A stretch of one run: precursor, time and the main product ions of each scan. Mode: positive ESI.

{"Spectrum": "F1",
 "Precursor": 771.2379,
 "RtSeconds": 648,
 "mass_to_charge": [158.962, 184.885, 226.951, 227.954, 228.957, 230.921, 291.114, 294.928, 360.919, 362.926, 366.844, 430.916, 437.133, 441.340, 446.871, 456.865, 473.074, 493.275, 498.901, 512.857, 566.893, 625.781, 634.880, 640.828, 702.867, 730.235, 767.448, 769.632],
 "h": [22, 7, 100, 8, 12, 7, 6, 7, 7, 16, 6, 58, 8, 6, 9, 7, 6, 7, 15, 6, 13, 7, 25, 6, 12, 7, 6, 6]}

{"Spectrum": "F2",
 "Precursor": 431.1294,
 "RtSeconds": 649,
 "mass_to_charge": [49.930, 109.103, 158.962, 168.024, 179.103, 194.842, 205.083, 221.051, 226.950, 227.951, 252.880, 276.077, 294.937, 298.858, 311.292, 340.366, 362.923, 367.107, 367.206, 389.194, 397.227, 399.292, 416.259, 428.228, 428.292, 428.741, 429.174, 429.318],
 "h": [3, 3, 15, 3, 3, 3, 3, 4, 100, 10, 6, 4, 5, 3, 4, 3, 8, 3, 3, 3, 4, 3, 3, 3, 3, 3, 4, 5]}

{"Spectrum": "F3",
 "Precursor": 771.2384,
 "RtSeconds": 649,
 "mass_to_charge": [130.080, 158.964, 226.950, 264.126, 301.215, 322.155, 352.154, 353.821, 362.926, 363.929, 372.168, 400.840, 425.833, 430.912, 432.920, 442.290, 468.787, 498.837, 498.901, 499.916, 532.521, 532.866, 566.891, 634.876, 730.950, 766.478, 768.496, 768.799],
 "h": [8, 28, 100, 10, 8, 7, 9, 9, 29, 9, 8, 7, 7, 36, 8, 8, 8, 16, 35, 12, 7, 7, 13, 21, 7, 8, 7, 7]}

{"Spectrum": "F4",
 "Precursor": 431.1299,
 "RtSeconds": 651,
 "mass_to_charge": [90.981, 146.118, 158.963, 159.966, 184.892, 191.100, 203.840, 223.775, 226.950, 227.951, 228.952, 255.114, 257.120, 261.246, 262.154, 294.934, 295.989, 307.934, 320.860, 349.055, 362.191, 362.924, 365.113, 370.140, 413.349, 428.123, 428.288, 429.317],
 "h": [4, 3, 20, 4, 3, 4, 4, 5, 100, 12, 11, 4, 3, 3, 4, 4, 3, 3, 8, 4, 4, 8, 4, 3, 4, 4, 3, 5]}

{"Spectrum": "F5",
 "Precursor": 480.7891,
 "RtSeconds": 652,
 "mass_to_charge": [96.084, 102.089, 172.112, 209.034, 219.867, 228.224, 229.237, 239.225, 256.264, 257.261, 258.264, 270.320, 288.970, 296.339, 298.339, 312.325, 334.944, 340.355, 343.130, 348.977, 362.911, 368.088, 373.098, 432.859, 439.967, 441.295, 450.235, 478.285],
 "h": [16, 20, 20, 17, 16, 18, 18, 17, 51, 17, 18, 18, 21, 18, 18, 16, 16, 20, 16, 18, 21, 16, 21, 17, 20, 100, 19, 20]}

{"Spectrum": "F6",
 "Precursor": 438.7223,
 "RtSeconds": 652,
 "mass_to_charge": [169.190, 195.115, 270.326, 278.789, 367.291, 371.159, 412.186, 430.796],
 "h": [88, 84, 91, 88, 86, 72, 100, 100]}

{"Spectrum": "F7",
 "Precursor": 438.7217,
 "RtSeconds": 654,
 "mass_to_charge": [107.963, 158.966, 184.886, 214.252, 215.253, 224.163, 242.284, 243.286, 259.282, 268.200, 301.189, 304.151, 321.863, 322.862, 345.166, 354.980, 359.055, 371.161, 376.253, 390.979, 401.000, 430.907, 436.086, 436.439],
 "h": [39, 39, 35, 54, 43, 35, 57, 38, 37, 39, 41, 42, 59, 37, 33, 34, 45, 100, 37, 43, 38, 34, 44, 32]}

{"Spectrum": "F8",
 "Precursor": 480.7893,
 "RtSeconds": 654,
 "mass_to_charge": [102.089, 128.950, 171.014, 184.894, 200.792, 226.951, 228.229, 242.285, 256.259, 257.268, 258.277, 284.153, 306.846, 307.872, 318.020, 321.860, 344.915, 371.156, 411.124, 416.686, 441.299, 442.307, 443.920, 449.661, 476.127, 478.294, 478.539, 478.692],
 "h": [15, 17, 19, 19, 18, 15, 32, 14, 42, 16, 18, 23, 22, 16, 17, 23, 15, 17, 14, 22, 100, 30, 15, 17, 15, 24, 18, 15]}

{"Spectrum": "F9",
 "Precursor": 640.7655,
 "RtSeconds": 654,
 "mass_to_charge": [158.961, 203.988, 226.947, 242.930, 283.253, 284.267, 288.834, 357.266, 362.927, 384.674, 402.436, 438.803, 446.893, 458.539, 486.345, 495.351, 514.879, 538.582, 566.886, 569.314, 573.214, 604.827, 607.899, 611.943, 619.413, 629.451, 637.961, 638.387],
 "h": [27, 30, 33, 29, 27, 33, 35, 30, 39, 30, 28, 33, 31, 31, 33, 37, 37, 35, 32, 100, 30, 38, 34, 28, 37, 35, 35, 53]}

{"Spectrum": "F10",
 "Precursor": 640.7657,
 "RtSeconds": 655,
 "mass_to_charge": [158.968, 193.083, 226.949, 256.234, 271.003, 271.964, 283.268, 329.233, 336.921, 362.922, 372.163, 421.178, 425.271, 432.921, 454.403, 472.907, 487.789, 505.074, 507.134, 509.241, 570.321, 601.601, 606.908, 611.411, 636.951, 637.368, 638.463, 638.753],
 "h": [61, 64, 74, 70, 96, 57, 64, 65, 100, 80, 58, 55, 57, 61, 67, 61, 83, 80, 100, 57, 62, 58, 61, 65, 57, 72, 62, 58]}

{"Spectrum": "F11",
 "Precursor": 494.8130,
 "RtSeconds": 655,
 "mass_to_charge": [103.941, 116.991, 127.006, 158.962, 204.084, 221.940, 226.950, 226.987, 239.937, 241.115, 255.763, 256.295, 270.313, 283.174, 283.794, 294.314, 294.946, 309.039, 324.177, 362.916, 366.787, 372.245, 412.177, 424.795, 451.295, 463.268, 492.549, 493.233],
 "h": [19, 24, 20, 37, 19, 18, 100, 16, 14, 16, 15, 15, 25, 15, 15, 17, 35, 18, 15, 15, 15, 15, 16, 17, 17, 21, 42, 16]}

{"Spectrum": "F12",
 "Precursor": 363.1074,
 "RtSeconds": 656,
 "mass_to_charge": [50.056, 77.059, 138.849, 148.136, 156.943, 158.962, 159.969, 182.889, 184.888, 202.889, 226.950, 227.956, 228.958, 252.873, 270.276, 286.303, 294.854, 297.243, 311.886, 319.127, 346.150, 358.277, 359.213, 361.144, 361.198, 361.236, 361.287, 361.324],
 "h": [6, 8, 7, 7, 7, 100, 6, 7, 6, 7, 100, 11, 6, 10, 6, 7, 6, 6, 8, 7, 6, 7, 6, 14, 13, 14, 6, 6]}

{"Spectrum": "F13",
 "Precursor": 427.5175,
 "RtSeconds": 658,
 "mass_to_charge": [51.015, 90.981, 158.965, 160.913, 226.952, 247.049, 254.885, 296.345, 357.285, 361.869, 373.148, 375.727, 384.381, 386.252, 394.737, 408.345, 424.496, 424.930, 425.286, 425.344, 425.491],
 "h": [7, 9, 7, 8, 100, 7, 7, 7, 7, 7, 9, 9, 7, 6, 7, 6, 6, 6, 18, 8, 9]}

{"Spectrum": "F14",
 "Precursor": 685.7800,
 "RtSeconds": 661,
 "mass_to_charge": [158.968, 173.152, 207.137, 214.160, 226.950, 243.932, 257.242, 263.135, 272.200, 309.242, 310.131, 312.125, 326.945, 341.296, 346.783, 366.311, 372.234, 377.218, 379.914, 476.708, 482.338, 484.845, 486.774, 570.900, 643.546, 681.482, 683.438, 683.503],
 "h": [27, 19, 15, 16, 52, 13, 14, 13, 15, 18, 21, 15, 13, 14, 13, 15, 14, 14, 15, 13, 13, 16, 13, 16, 13, 14, 100, 13]}

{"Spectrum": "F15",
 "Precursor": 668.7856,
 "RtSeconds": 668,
 "mass_to_charge": [158.962, 162.086, 184.885, 226.949, 232.169, 235.119, 237.174, 261.118, 273.139, 322.224, 343.224, 348.798, 354.043, 355.170, 362.928, 404.302, 417.316, 418.319, 430.913, 431.927, 433.919, 446.308, 447.336, 472.339, 501.351, 575.225, 612.454, 665.408],
 "h": [35, 24, 17, 100, 15, 16, 17, 15, 16, 13, 17, 20, 14, 15, 34, 17, 16, 20, 31, 15, 14, 14, 15, 14, 14, 14, 17, 14]}

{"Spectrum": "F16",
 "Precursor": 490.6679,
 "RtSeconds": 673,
 "mass_to_charge": [151.071, 179.130, 202.996, 207.042, 218.915, 226.954, 254.904, 267.177, 271.281, 352.807, 352.983, 354.810, 357.111, 357.141, 363.418, 391.312, 451.348, 468.510, 487.520, 487.748, 488.144, 488.323, 488.340, 488.847],
 "h": [71, 78, 64, 52, 100, 59, 68, 59, 57, 61, 70, 58, 65, 58, 64, 54, 55, 55, 54, 64, 51, 58, 88, 64]}

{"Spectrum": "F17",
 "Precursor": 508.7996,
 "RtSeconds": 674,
 "mass_to_charge": [102.088, 116.107, 226.949, 239.114, 256.261, 257.266, 257.292, 285.299, 288.343, 303.141, 330.237, 340.361, 351.758, 371.178, 373.897, 417.241, 436.920, 440.145, 441.292, 441.339, 443.490, 469.376, 471.784, 471.819, 482.126, 496.758, 506.446, 506.559],
 "h": [44, 35, 53, 49, 100, 32, 35, 42, 33, 41, 34, 34, 36, 54, 36, 41, 30, 34, 33, 33, 35, 33, 34, 44, 34, 32, 30, 33]}

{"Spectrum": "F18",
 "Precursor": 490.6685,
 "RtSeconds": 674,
 "mass_to_charge": [149.099, 217.926, 218.926, 219.179, 226.955, 242.283, 268.995, 277.155, 303.241, 313.366, 323.817, 337.117, 352.893, 353.121, 361.788, 370.890, 390.867, 467.830, 485.737, 487.359, 487.506, 487.801, 488.332, 488.446, 488.825],
 "h": [45, 36, 49, 49, 81, 50, 43, 62, 53, 46, 47, 45, 43, 65, 38, 60, 38, 48, 36, 36, 38, 36, 100, 44, 51]}

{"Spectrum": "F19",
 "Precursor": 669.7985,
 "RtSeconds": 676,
 "mass_to_charge": [201.124, 226.952, 232.141, 250.183, 262.112, 265.960, 273.165, 276.160, 283.259, 294.938, 311.287, 343.227, 345.234, 362.924, 366.908, 412.210, 430.915, 431.923, 498.893, 498.943, 558.384, 584.404, 624.945, 629.405, 640.933, 666.542, 666.619, 666.984],
 "h": [17, 100, 17, 19, 19, 33, 17, 19, 27, 21, 18, 21, 28, 41, 17, 22, 39, 19, 49, 17, 19, 21, 17, 17, 17, 19, 21, 21]}

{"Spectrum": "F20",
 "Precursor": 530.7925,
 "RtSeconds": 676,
 "mass_to_charge": [158.959, 184.884, 202.056, 226.949, 226.977, 226.998, 227.951, 232.126, 306.239, 326.879, 349.906, 362.920, 366.901, 396.918, 463.241, 527.318, 528.287, 528.539, 529.229],
 "h": [22, 19, 16, 100, 15, 15, 16, 17, 17, 14, 16, 34, 14, 16, 14, 14, 14, 25, 23]}

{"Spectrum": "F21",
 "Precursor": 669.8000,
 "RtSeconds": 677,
 "mass_to_charge": [96.027, 158.962, 200.948, 214.087, 226.948, 232.141, 233.114, 272.193, 273.142, 289.246, 310.927, 319.692, 362.923, 412.211, 427.308, 430.910, 498.904, 511.875, 513.432, 532.861, 558.544, 625.516, 627.240, 636.388, 637.387, 666.789, 667.401, 667.494],
 "h": [10, 32, 12, 10, 100, 17, 14, 12, 14, 10, 10, 10, 67, 15, 9, 29, 25, 9, 12, 11, 10, 15, 9, 10, 12, 13, 33, 32]}

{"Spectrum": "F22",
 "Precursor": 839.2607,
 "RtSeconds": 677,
 "mass_to_charge": [118.123, 158.961, 185.890, 216.987, 226.950, 265.972, 343.858, 362.924, 363.927, 395.081, 430.912, 448.277, 488.786, 498.910, 566.887, 567.886, 624.860, 669.468, 702.865, 704.857, 771.029, 772.870, 773.578, 776.010, 827.721, 835.562, 835.605, 837.581],
 "h": [7, 17, 10, 8, 100, 7, 8, 29, 12, 7, 35, 7, 8, 16, 41, 14, 7, 8, 17, 13, 8, 7, 7, 7, 8, 12, 7, 11]}

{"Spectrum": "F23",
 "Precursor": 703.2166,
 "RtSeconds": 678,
 "mass_to_charge": [108.074, 153.985, 158.961, 195.095, 226.950, 227.112, 227.985, 242.941, 292.310, 294.937, 359.216, 362.924, 363.928, 396.917, 430.912, 431.916, 498.899, 499.016, 566.888, 634.880, 669.462, 669.959, 672.426, 695.005, 698.987, 699.516, 699.976, 701.402],
 "h": [6, 6, 38, 6, 97, 6, 6, 6, 7, 16, 6, 74, 6, 6, 100, 8, 25, 7, 29, 11, 28, 14, 6, 7, 6, 7, 6, 12]}

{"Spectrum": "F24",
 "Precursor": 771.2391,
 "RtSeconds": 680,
 "mass_to_charge": [108.078, 158.965, 164.071, 221.158, 226.876, 226.950, 294.940, 320.858, 362.925, 368.016, 430.916, 431.932, 494.882, 498.904, 511.557, 532.105, 566.891, 591.454, 634.876, 639.032, 658.881, 701.394, 702.863, 704.853, 727.508, 763.458, 767.720, 769.413],
 "h": [7, 26, 6, 7, 5, 100, 11, 6, 31, 6, 17, 6, 6, 22, 6, 6, 17, 6, 21, 6, 6, 7, 14, 6, 6, 6, 6, 6]}

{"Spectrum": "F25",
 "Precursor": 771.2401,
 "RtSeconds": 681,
 "mass_to_charge": [158.962, 159.958, 211.929, 223.073, 226.951, 228.954, 263.176, 271.324, 294.934, 334.958, 362.925, 371.167, 377.109, 430.912, 431.171, 456.870, 498.901, 499.903, 500.901, 515.370, 566.889, 593.221, 634.876, 683.629, 702.868, 729.467, 767.519, 769.567],
 "h": [23, 9, 9, 8, 100, 12, 9, 8, 8, 8, 38, 8, 9, 26, 8, 9, 54, 10, 21, 9, 34, 10, 29, 9, 15, 15, 12, 8]}

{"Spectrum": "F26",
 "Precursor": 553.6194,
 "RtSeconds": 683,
 "mass_to_charge": [205.159, 214.156, 216.914, 222.164, 226.949, 247.831, 254.142, 271.317, 282.307, 355.207, 404.977, 441.217, 442.231, 455.313, 464.530, 497.276, 498.282, 498.348, 499.278, 508.541, 509.550, 532.548, 544.302, 550.626, 551.347, 551.430, 551.627, 551.718],
 "h": [6, 6, 5, 5, 10, 5, 4, 5, 5, 6, 5, 13, 5, 5, 4, 100, 35, 8, 9, 31, 18, 5, 5, 8, 11, 4, 6, 6]}

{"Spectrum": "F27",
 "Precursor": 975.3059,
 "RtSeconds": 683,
 "mass_to_charge": [158.961, 226.951, 227.955, 294.939, 326.872, 339.136, 362.929, 388.926, 395.167, 430.908, 438.322, 466.534, 498.898, 522.585, 567.888, 583.331, 651.224, 664.780, 693.348, 702.866, 770.849, 776.491, 784.534, 838.830, 847.065, 847.668, 906.824, 971.620],
 "h": [13, 100, 8, 9, 14, 7, 25, 10, 9, 17, 9, 12, 8, 7, 12, 11, 8, 8, 8, 15, 10, 8, 7, 11, 7, 9, 9, 9]}

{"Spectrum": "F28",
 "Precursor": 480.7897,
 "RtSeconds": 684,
 "mass_to_charge": [130.989, 172.114, 214.250, 228.271, 242.284, 245.098, 254.285, 256.300, 257.264, 268.953, 307.111, 343.877, 398.986, 411.208, 441.291, 442.300, 443.257, 453.490, 477.346, 479.257],
 "h": [56, 78, 44, 56, 54, 49, 49, 77, 42, 63, 56, 52, 81, 49, 100, 42, 54, 46, 51, 37]}

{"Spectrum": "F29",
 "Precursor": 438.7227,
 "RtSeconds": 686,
 "mass_to_charge": [48.052, 89.054, 138.097, 158.962, 169.120, 172.114, 173.018, 192.933, 214.254, 240.158, 242.285, 243.140, 264.129, 279.160, 285.805, 306.940, 320.857, 349.177, 367.756, 368.768, 371.168, 372.170, 373.155, 405.042, 406.706, 436.713, 437.083, 437.188],
 "h": [36, 41, 29, 43, 31, 28, 47, 27, 55, 39, 39, 30, 28, 28, 32, 28, 31, 32, 35, 30, 100, 36, 39, 29, 27, 32, 28, 35]}

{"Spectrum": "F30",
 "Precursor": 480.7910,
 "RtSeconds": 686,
 "mass_to_charge": [158.966, 218.103, 242.285, 243.283, 256.263, 283.278, 298.854, 343.132, 372.990, 436.971, 441.295, 442.299, 447.069, 464.528, 478.373],
 "h": [65, 51, 72, 46, 100, 68, 69, 54, 54, 53, 100, 53, 59, 60, 56]}

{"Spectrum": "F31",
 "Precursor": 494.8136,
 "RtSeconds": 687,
 "mass_to_charge": [121.010, 142.170, 158.963, 177.168, 226.950, 250.287, 271.334, 276.028, 294.936, 300.163, 301.896, 307.791, 318.800, 322.373, 336.709, 362.922, 368.094, 368.149, 391.707, 405.218, 414.265, 429.127, 454.780, 455.315, 486.361, 492.547, 492.842, 493.001],
 "h": [7, 6, 14, 8, 100, 6, 5, 5, 27, 6, 6, 5, 8, 7, 5, 14, 5, 6, 5, 5, 7, 6, 6, 6, 5, 19, 5, 5]}

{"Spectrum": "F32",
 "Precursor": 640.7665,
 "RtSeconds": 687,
 "mass_to_charge": [158.963, 191.100, 197.081, 216.924, 226.948, 255.225, 257.069, 261.111, 283.260, 284.265, 311.008, 311.116, 311.288, 318.221, 352.898, 362.934, 367.244, 387.293, 439.140, 472.343, 473.269, 519.466, 530.541, 532.944, 542.671, 597.415, 620.674, 637.312],
 "h": [64, 46, 49, 65, 58, 46, 49, 48, 100, 46, 46, 45, 54, 47, 52, 84, 53, 46, 52, 49, 53, 51, 53, 49, 53, 53, 59, 48]}

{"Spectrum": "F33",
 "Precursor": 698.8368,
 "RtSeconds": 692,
 "mass_to_charge": [102.874, 158.962, 218.932, 226.950, 227.953, 228.954, 290.134, 294.928, 294.956, 297.240, 301.215, 311.293, 312.303, 359.213, 362.926, 371.163, 404.926, 407.135, 430.911, 431.909, 496.914, 498.893, 520.300, 566.885, 624.323, 628.392, 634.873, 669.465],
 "h": [8, 17, 8, 100, 12, 8, 8, 19, 9, 11, 9, 17, 8, 8, 34, 10, 7, 7, 39, 14, 10, 14, 7, 20, 8, 8, 11, 13]}

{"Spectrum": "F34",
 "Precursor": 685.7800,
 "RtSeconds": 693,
 "mass_to_charge": [93.027, 158.961, 189.084, 191.034, 218.074, 226.950, 272.200, 294.953, 341.899, 362.924, 400.216, 420.900, 430.910, 447.900, 566.894, 599.222, 599.426, 603.457, 613.371, 618.418, 621.477, 621.812, 641.514, 661.406, 673.910, 676.376, 683.437, 683.543],
 "h": [40, 64, 31, 36, 30, 100, 38, 31, 39, 41, 31, 33, 42, 36, 35, 31, 34, 31, 35, 37, 40, 29, 34, 34, 34, 37, 94, 46]}

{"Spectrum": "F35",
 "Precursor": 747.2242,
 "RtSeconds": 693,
 "mass_to_charge": [148.924, 158.959, 200.951, 214.151, 226.949, 241.168, 242.929, 310.927, 339.218, 345.233, 363.950, 404.882, 473.945, 483.567, 506.282, 533.358, 573.347, 608.875, 693.359, 709.378, 710.384, 711.363, 725.277, 743.615, 743.995, 744.828, 745.432, 745.578],
 "h": [26, 75, 41, 29, 100, 27, 28, 35, 28, 25, 25, 32, 25, 26, 27, 25, 28, 37, 40, 56, 39, 40, 31, 26, 31, 40, 38, 32]}

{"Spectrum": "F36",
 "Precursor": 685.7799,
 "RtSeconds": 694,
 "mass_to_charge": [138.020, 153.051, 158.963, 167.113, 191.106, 226.950, 233.113, 244.166, 272.190, 285.113, 311.293, 325.217, 333.094, 346.788, 353.269, 362.925, 379.924, 430.920, 433.286, 532.840, 559.266, 566.874, 619.403, 621.469, 621.569, 634.870, 683.089, 683.433],
 "h": [38, 31, 44, 38, 43, 100, 38, 47, 59, 36, 37, 33, 31, 32, 32, 43, 38, 31, 46, 32, 36, 31, 38, 63, 31, 25, 33, 84]}

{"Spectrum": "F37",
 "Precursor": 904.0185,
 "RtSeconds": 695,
 "mass_to_charge": [195.040, 226.950, 255.172, 265.963, 278.072, 294.933, 313.205, 362.926, 398.347, 402.371, 430.913, 461.903, 489.158, 498.907, 502.248, 503.240, 531.192, 566.883, 607.253, 609.244, 625.262, 627.287, 631.240, 634.872, 702.864, 770.849, 771.855, 871.096],
 "h": [10, 100, 9, 14, 10, 13, 10, 35, 9, 16, 32, 12, 9, 12, 12, 9, 9, 18, 22, 10, 14, 9, 10, 58, 11, 35, 12, 10]}

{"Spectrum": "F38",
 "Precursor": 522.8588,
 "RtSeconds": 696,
 "mass_to_charge": [144.976, 148.934, 158.962, 177.918, 184.883, 185.218, 188.903, 189.086, 209.115, 232.922, 242.288, 252.876, 270.314, 312.326, 320.861, 340.132, 340.355, 378.382, 385.189, 388.849, 445.292, 447.697, 464.524, 477.421, 480.570, 490.809, 492.563, 520.581],
 "h": [42, 48, 58, 45, 38, 48, 43, 42, 41, 38, 37, 83, 99, 50, 67, 38, 100, 67, 48, 65, 37, 51, 42, 44, 49, 44, 45, 72]}

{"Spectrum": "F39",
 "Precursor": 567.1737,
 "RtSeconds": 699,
 "mass_to_charge": [151.110, 158.962, 226.949, 227.956, 265.963, 267.157, 277.253, 282.321, 294.938, 295.944, 298.920, 301.889, 320.269, 341.207, 362.926, 363.928, 364.934, 367.001, 398.752, 426.417, 430.912, 466.539, 478.546, 522.561, 530.527, 563.895, 565.370, 565.604],
 "h": [7, 52, 100, 14, 8, 9, 13, 9, 40, 10, 8, 9, 7, 8, 41, 14, 8, 8, 8, 7, 64, 16, 7, 13, 12, 10, 10, 12]}

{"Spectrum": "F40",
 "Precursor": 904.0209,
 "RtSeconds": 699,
 "mass_to_charge": [146.117, 158.962, 175.975, 226.951, 227.968, 228.950, 265.966, 362.926, 415.030, 430.911, 447.919, 466.532, 498.901, 537.211, 564.264, 565.267, 566.879, 587.295, 593.270, 625.268, 634.623, 634.875, 649.302, 702.868, 703.863, 770.852, 884.595, 902.145],
 "h": [13, 35, 13, 100, 12, 11, 12, 44, 13, 13, 12, 10, 15, 12, 19, 12, 17, 10, 10, 10, 10, 21, 13, 26, 14, 27, 10, 11]}

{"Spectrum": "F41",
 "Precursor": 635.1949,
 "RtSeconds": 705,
 "mass_to_charge": [90.981, 158.962, 165.059, 195.100, 226.950, 267.158, 277.153, 284.293, 294.937, 295.281, 308.060, 362.925, 363.946, 364.972, 378.827, 383.410, 403.304, 430.914, 431.916, 432.914, 469.308, 482.525, 498.898, 513.732, 558.568, 563.205, 566.893, 633.425],
 "h": [6, 28, 7, 6, 100, 13, 7, 6, 13, 6, 7, 45, 6, 9, 9, 7, 7, 38, 9, 6, 6, 6, 16, 6, 6, 7, 10, 13]}

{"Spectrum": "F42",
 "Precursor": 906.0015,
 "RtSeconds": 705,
 "mass_to_charge": [158.963, 159.968, 226.949, 294.936, 355.238, 362.924, 364.933, 399.197, 430.913, 498.904, 537.229, 564.249, 566.286, 566.884, 575.277, 607.271, 608.263, 624.264, 625.266, 631.252, 634.882, 649.299, 667.311, 668.308, 702.862, 770.858, 771.849, 903.574],
 "h": [13, 8, 100, 14, 9, 25, 8, 8, 21, 19, 14, 10, 10, 20, 8, 10, 12, 13, 9, 10, 15, 19, 8, 15, 14, 19, 9, 24]}

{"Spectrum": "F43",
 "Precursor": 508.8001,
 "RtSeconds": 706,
 "mass_to_charge": [100.072, 102.088, 152.139, 243.941, 254.272, 256.260, 257.265, 284.298, 291.148, 294.932, 303.225, 326.341, 331.174, 339.207, 342.855, 371.155, 373.147, 410.155, 413.272, 439.149, 441.294, 451.793, 453.778, 464.518, 469.336, 498.894, 506.333, 506.559],
 "h": [43, 39, 37, 44, 37, 85, 33, 39, 35, 33, 30, 53, 36, 35, 31, 57, 31, 35, 34, 100, 46, 36, 36, 36, 59, 34, 31, 50]}

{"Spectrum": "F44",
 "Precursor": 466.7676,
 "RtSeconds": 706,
 "mass_to_charge": [158.963, 171.006, 213.246, 226.950, 243.286, 265.936, 287.152, 302.272, 320.728, 352.815, 400.999, 419.317, 421.165, 427.283, 442.118, 463.215, 463.275, 464.282, 464.428, 464.471, 464.510, 465.247],
 "h": [63, 84, 71, 59, 98, 71, 84, 84, 75, 90, 98, 92, 88, 100, 92, 78, 86, 73, 69, 73, 82, 92]}

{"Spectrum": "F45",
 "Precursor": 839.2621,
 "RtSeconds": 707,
 "mass_to_charge": [76.928, 158.961, 226.004, 226.950, 227.949, 338.236, 357.889, 362.922, 363.931, 372.163, 430.913, 430.995, 431.947, 449.287, 498.899, 500.187, 558.802, 566.886, 634.877, 636.870, 702.866, 703.869, 704.868, 707.017, 770.854, 772.846, 835.588, 837.209],
 "h": [7, 21, 5, 100, 7, 7, 6, 34, 6, 7, 36, 7, 5, 6, 17, 7, 5, 62, 15, 8, 43, 6, 9, 6, 8, 6, 11, 6]}

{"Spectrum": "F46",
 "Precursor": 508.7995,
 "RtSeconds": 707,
 "mass_to_charge": [106.946, 108.080, 111.124, 161.092, 171.066, 173.133, 184.882, 226.959, 256.267, 283.180, 284.290, 285.303, 340.343, 362.118, 371.159, 379.097, 427.233, 439.170, 440.145, 446.878, 453.782, 471.797, 489.798, 506.441, 506.491, 506.531, 506.567],
 "h": [45, 43, 35, 42, 36, 37, 33, 33, 75, 35, 100, 32, 31, 35, 79, 32, 37, 37, 67, 33, 46, 34, 35, 40, 33, 36, 32]}

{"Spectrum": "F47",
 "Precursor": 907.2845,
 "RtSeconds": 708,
 "mass_to_charge": [158.963, 226.950, 362.923, 363.924, 430.910, 451.285, 471.214, 498.900, 521.253, 554.310, 565.276, 566.881, 566.978, 594.276, 605.886, 625.259, 631.307, 634.873, 649.300, 650.307, 667.303, 668.308, 684.272, 702.859, 770.855, 903.569, 904.560, 905.535],
 "h": [35, 100, 52, 7, 10, 7, 7, 19, 8, 7, 9, 17, 7, 7, 7, 7, 9, 37, 14, 10, 16, 10, 8, 12, 16, 11, 10, 24]}

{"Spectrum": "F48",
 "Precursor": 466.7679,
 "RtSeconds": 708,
 "mass_to_charge": [158.965, 161.021, 226.948, 227.970, 228.948, 268.267, 270.315, 275.155, 284.299, 301.204, 320.863, 345.191, 362.917, 380.423, 454.927, 463.262, 464.308, 464.466, 464.514, 465.152, 465.233],
 "h": [44, 51, 100, 47, 47, 49, 43, 56, 51, 44, 44, 49, 38, 43, 44, 64, 40, 48, 44, 31, 43]}

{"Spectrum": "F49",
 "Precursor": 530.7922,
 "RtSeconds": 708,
 "mass_to_charge": [158.966, 171.071, 200.239, 226.949, 230.927, 255.282, 255.975, 256.960, 271.317, 280.301, 289.121, 312.313, 314.321, 352.359, 362.928, 390.199, 398.367, 399.358, 430.920, 459.428, 461.307, 528.445, 528.496, 528.552],
 "h": [25, 8, 9, 100, 7, 9, 8, 8, 7, 8, 7, 7, 8, 8, 9, 9, 7, 7, 6, 7, 10, 8, 7, 16]}

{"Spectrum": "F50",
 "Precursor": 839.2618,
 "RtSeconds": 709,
 "mass_to_charge": [90.983, 158.963, 218.220, 226.764, 226.948, 227.952, 300.014, 304.070, 362.922, 363.937, 399.215, 430.913, 431.920, 498.902, 507.131, 543.119, 559.253, 566.883, 567.896, 634.870, 635.884, 636.876, 664.426, 702.861, 703.857, 770.843, 837.560, 837.665],
 "h": [9, 28, 7, 8, 100, 18, 8, 7, 35, 10, 7, 46, 8, 20, 8, 9, 13, 43, 10, 36, 9, 8, 8, 64, 8, 23, 15, 10]}

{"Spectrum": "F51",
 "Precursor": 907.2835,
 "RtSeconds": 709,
 "mass_to_charge": [226.949, 227.949, 228.965, 294.937, 362.926, 430.906, 431.905, 498.902, 521.248, 566.278, 566.895, 567.293, 568.285, 575.272, 583.268, 593.271, 613.247, 625.271, 634.875, 649.297, 667.307, 702.861, 770.851, 771.873, 838.827, 903.543, 904.599, 905.540],
 "h": [100, 15, 11, 12, 40, 17, 17, 22, 10, 14, 26, 22, 12, 14, 10, 17, 14, 13, 17, 13, 26, 21, 15, 12, 16, 12, 20, 39]}

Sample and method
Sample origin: Cyanobacteria
Instrument: maXis
Preparation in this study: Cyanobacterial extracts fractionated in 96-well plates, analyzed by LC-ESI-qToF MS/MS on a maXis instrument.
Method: LC-ESI-qToF MS/MS, maXis
Dataset: Cyanobacteria
Repository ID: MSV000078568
